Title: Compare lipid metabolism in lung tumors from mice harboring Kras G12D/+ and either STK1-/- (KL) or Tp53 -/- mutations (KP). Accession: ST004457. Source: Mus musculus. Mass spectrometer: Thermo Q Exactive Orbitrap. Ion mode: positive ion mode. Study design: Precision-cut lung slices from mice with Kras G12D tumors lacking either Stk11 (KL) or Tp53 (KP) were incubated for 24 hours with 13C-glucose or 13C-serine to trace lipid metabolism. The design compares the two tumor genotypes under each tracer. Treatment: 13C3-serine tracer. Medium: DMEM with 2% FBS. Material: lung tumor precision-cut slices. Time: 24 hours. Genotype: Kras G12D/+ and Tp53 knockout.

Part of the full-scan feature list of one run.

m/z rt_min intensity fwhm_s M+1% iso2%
841.765 16.49 1.5e6 21 - -
959.854 16.49 6.0e5 13 - -
578.523 16.51 8.4e5 19 - -
580.529 16.52 1.5e6 24 - -
1786.576 16.52 1.0e6 18 - -
1471.038 16.53 4.1e6 10 92 -
601.519 16.54 5.7e6 11 33 -
1455.015 16.54 2.6e6 10 54 32
943.817 16.54 1.8e6 17 51 38
863.747 16.54 1.6e6 28 - -
940.809 16.54 1.5e6 24 - -
564.543 16.54 9.7e5 28 - -
884.771 16.54 9.2e5 15 66 -
842.768 16.54 7.8e5 19 - -
876.734 16.54 7.5e5 17 - -
531.462 16.54 6.1e5 12 - -
585.524 16.54 5.7e5 16 - -
922.725 16.55 3.9e6 25 - -
919.714 16.55 3.4e6 22 - -
1475.993 16.55 1.9e6 10 94 60
1787.584 16.55 1.3e6 16 67 44
581.533 16.55 8.6e5 20 - -
1474.047 16.55 7.2e5 11 47 -
1782.548 16.55 6.6e5 7 120 -
891.822 16.55 9.8e5 19 - -
862.751 16.55 8.7e5 9 - -
606.554 16.55 6.2e5 7 - -
1454.012 16.56 3.2e6 10 - -
1792.537 16.56 7.8e5 17 - -
1003.832 16.56 7.4e5 3 - -
928.796 16.57 9.7e5 10 - -
1473.045 16.58 1.9e6 11 - -
1788.514 16.58 8.6e5 11 - -
982.773 16.58 8.3e5 15 - -
881.760 16.58 6.1e5 14 - -
912.796 16.58 6.0e5 8 - -
890.818 16.59 1.5e6 20 - -
917.827 16.59 1.2e6 21 - -
856.765 16.59 1.1e6 28 - -
977.756 16.60 3.9e6 17 73 33
980.766 16.60 3.5e6 15 - -
605.550 16.60 1.1e6 38 - -
994.733 16.60 6.3e5 15 - -
920.718 16.61 1.9e6 23 45 -
670.635 16.61 5.8e5 8 - -
996.741 16.62 8.6e5 16 - -
957.791 16.62 8.5e5 5 - -
918.830 16.62 7.3e5 12 62 -
1789.520 16.62 5.8e5 15 - -
854.759 16.62 5.1e6 50 - -
905.749 16.62 2.8e6 25 - -
981.769 16.62 2.0e6 15 - -
869.818 16.62 1.1e6 14 - -
635.597 16.62 9.1e5 6 - -
993.731 16.62 8.3e5 14 - -
894.792 16.62 5.4e5 21 - -
929.798 16.63 6.2e5 12 - -
960.877 16.65 7.8e5 4 - -
855.763 16.66 3.1e6 37 - -
530.501 16.66 8.8e5 6 - -
546.524 16.67 1.8e6 7 37 -
967.820 16.67 6.6e5 8 - -
597.488 16.67 5.7e5 18 - -
978.822 16.68 2.1e6 14 - -
675.605 16.68 7.6e5 15 60 -
529.498 16.69 1.6e6 8 - -
867.812 16.69 4.9e6 26 56 -
910.861 16.69 3.2e6 34 56 -
900.746 16.69 2.3e6 14 - -
809.491 16.69 1.7e6 6 47 -
957.868 16.69 1.0e6 21 - -
959.876 16.69 9.8e5 24 - -
751.636 16.69 6.3e5 16 55 -
670.650 16.70 6.7e5 15 - -
933.810 16.71 1.4e6 40 - -
909.858 16.72 5.3e6 36 - -
913.801 16.72 7.7e5 5 - -
628.624 16.72 6.2e5 8 - -
954.791 16.74 5.5e6 25 - -
959.745 16.74 7.0e5 13 77 -
593.587 16.74 6.8e5 6 47 -
840.798 16.74 6.2e5 7 - -
847.762 16.74 5.8e5 12 - -
914.817 16.75 1.2e6 28 - -
696.650 16.75 1.1e6 15 47 -
784.644 16.75 8.6e5 7 54 -
844.810 16.75 8.3e5 15 - -
912.866 16.75 6.4e5 16 - -
907.851 16.76 2.8e6 23 52 -
955.794 16.77 3.6e6 22 46 12
661.614 16.79 7.7e5 20 - -
832.766 16.82 6.9e5 4 - -
1504.016 16.82 5.9e5 10 - -
846.757 16.83 1.1e6 15 - -
1028.865 16.83 6.7e5 19 - -
642.618 16.83 2.1e6 18 - -
726.697 16.83 9.1e5 16 - -
710.630 16.83 8.5e5 13 - -
724.718 16.84 7.0e5 10 - -
647.574 16.85 3.4e6 18 - -
1029.867 16.85 7.0e5 15 - -
906.848 16.86 3.3e6 16 - -
1497.054 16.86 1.9e6 11 - -
912.798 16.86 1.6e6 41 - -
627.535 16.86 1.3e6 10 49 -
982.860 16.86 1.2e6 12 - -
1502.009 16.86 1.1e6 9 106 -
1499.062 16.86 1.0e6 10 58 -
954.842 16.87 5.0e6 59 - -
1002.851 16.87 3.0e6 54 70 -
980.863 16.87 2.1e6 52 - -
1480.027 16.87 1.5e6 11 92 43
888.832 16.87 9.1e5 17 - -
883.786 16.87 8.3e5 12 - -
938.850 16.87 6.8e5 3 - -
535.508 16.87 6.1e5 10 - -
946.845 16.87 5.6e5 38 - -
837.801 16.88 2.4e6 26 - -
648.577 16.88 1.7e6 18 32 -
725.694 16.88 1.7e6 16 - -
938.817 16.88 1.5e6 20 - -
948.742 16.88 8.0e5 3 - -
884.820 16.88 8.0e5 7 - -
818.767 16.88 6.0e5 23 - -
890.840 16.88 5.9e5 18 - -
1498.057 16.89 1.7e6 12 - -
1267.204 16.89 1.0e6 10 - -
934.773 16.89 8.8e5 18 49 -
830.760 16.90 3.2e6 24 - -
931.824 16.90 1.1e6 14 - -
897.722 16.90 8.2e5 22 - -
923.789 16.90 6.3e5 14 - -
918.815 16.90 6.1e5 20 - -
941.827 16.91 1.3e6 20 54 -
643.622 16.91 1.0e6 10 34 -
920.822 16.91 1.0e6 20 - -
930.821 16.92 5.4e6 18 - -
561.524 16.92 2.1e6 24 43 -
831.763 16.92 1.7e6 17 - -
885.824 16.92 1.2e6 15 - -
1268.207 16.92 1.0e6 10 - -
860.771 16.92 7.4e5 20 69 -
656.619 16.92 6.8e5 8 47 -
522.525 16.92 6.6e5 6 51 -
836.798 16.93 3.1e6 26 - -
958.794 16.93 6.3e5 19 - -
674.681 16.94 1.8e6 7 49 13
905.801 16.94 9.6e5 14 - -
840.750 16.94 9.2e5 18 38 -
1742.514 16.94 8.4e5 17 - -
1736.493 16.94 5.9e5 14 - -
692.691 16.95 2.7e6 8 39 17
883.813 16.95 1.3e6 23 - -
1736.556 16.95 1.0e6 14 117 -
817.765 16.95 9.0e5 25 - -
1731.538 16.95 6.9e5 16 - -
907.807 16.97 2.5e6 17 - -
984.896 16.97 9.2e5 42 - -
885.759 16.97 8.3e5 20 - -
575.503 16.98 2.2e6 21 - -
1740.508 16.98 1.4e6 15 51 -
917.812 16.98 1.0e6 16 - -
886.825 16.98 9.7e5 16 - -
1733.545 16.98 6.0e5 12 - -
900.730 16.98 6.0e5 6 - -
839.748 16.99 1.5e6 25 - -
1734.549 16.99 1.4e6 14 109 -
838.804 16.99 1.1e6 20 - -
898.726 17.00 4.0e6 23 - -
895.715 17.00 3.8e6 21 58 -
537.524 17.00 2.4e6 26 43 10
604.529 17.00 1.6e6 18 39 -
889.834 17.00 1.1e6 17 - -
577.519 17.01 2.0e6 48 - -
887.830 17.01 1.4e6 18 - -
1737.497 17.01 6.7e5 16 - -
891.842 17.01 6.3e5 10 - -
858.764 17.01 6.0e5 14 - -
1732.543 17.02 8.6e5 11 - -
1738.562 17.02 8.6e5 12 - -
1743.518 17.03 7.4e5 13 68 -
884.757 17.03 3.4e6 20 - -
899.730 17.03 2.5e6 21 21 -
919.818 17.03 1.9e6 23 - -
916.808 17.03 1.8e6 25 - -
648.507 17.03 1.2e6 14 - -
1739.504 17.03 1.1e6 16 - -
857.761 17.03 7.2e5 15 - -
760.644 17.03 7.0e5 11 - -
921.823 17.03 6.5e5 19 - -
840.783 17.04 5.5e6 20 - -
576.507 17.04 1.1e6 18 - -
578.513 17.05 1.3e6 18 - -
815.700 17.06 1.3e6 2 - -
813.686 17.06 7.4e5 3 - -
723.669 17.06 5.7e5 12 - -
844.737 17.07 6.0e5 18 63 -
964.869 17.07 5.6e5 18 - -
889.795 17.09 5.1e6 21 - -
647.503 17.10 2.0e6 21 - -
